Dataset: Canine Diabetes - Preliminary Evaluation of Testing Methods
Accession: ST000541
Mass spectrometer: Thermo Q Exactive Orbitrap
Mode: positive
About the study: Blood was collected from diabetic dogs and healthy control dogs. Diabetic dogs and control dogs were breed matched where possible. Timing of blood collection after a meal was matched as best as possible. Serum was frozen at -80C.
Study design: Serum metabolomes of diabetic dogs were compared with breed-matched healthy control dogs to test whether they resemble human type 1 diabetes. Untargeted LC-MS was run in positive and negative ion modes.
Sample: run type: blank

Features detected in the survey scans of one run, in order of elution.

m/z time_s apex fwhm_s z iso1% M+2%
733.5366 1018 7.7e4 2 - - -
119.0134 1018 7.3e4 2 - - -
150.1275 1018 6.9e4 1 - - -
138.5410 1018 1.6e5 21 - - -
104.0301 1018 9.4e4 5 - - -
933.2220 1018 9.4e4 9 1 50 -
219.9755 1018 6.9e4 16 - - -
74.0964 1018 5.6e5 13 - - -
81.5203 1018 2.7e5 2 - - -
217.9790 1018 2.4e5 23 - - -
248.1699 1018 2.3e5 32 - - -
91.0055 1018 1.3e5 4 - - -
89.0080 1019 3.1e5 1 - - -
384.3329 1019 2.3e5 48 - - -
519.1378 1019 1.4e5 21 1 52 36
94.0650 1019 1.4e5 25 - - -
629.5159 1019 9.6e4 11 - - -
111.9864 1019 1.2e5 3 - - -
145.9792 1019 7.5e4 6 - - -
110.9901 1019 3.2e5 5 - - -
90.5258 1019 2.2e5 4 - - -
538.1627 1019 9.4e4 15 - - -
930.2225 1019 3.2e5 14 1 89 -
166.1085 1019 7.1e4 20 - - -
92.5031 1020 3.4e5 3 - - -
929.2182 1020 3.3e5 15 - - -
89.0081 1020 3.3e5 1 - - -
91.0084 1020 3.0e5 2 - - -
131.5752 1020 1.2e5 2 - - -
327.9324 1020 7.5e4 19 - - -
212.1177 1020 1.1e5 59 - - -
536.1643 1020 2.6e5 37 - - -
102.1277 1020 1.9e5 17 - - -
130.1589 1020 7.7e4 8 - - -
102.0742 1020 5.0e5 23 - - -
116.1068 1020 1.1e5 23 - - -
88.0756 1021 6.4e5 12 - - -
86.0600 1021 4.5e5 2 - - -
115.0864 1021 3.8e5 1 - - -
142.0973 1021 3.4e5 1 - - -
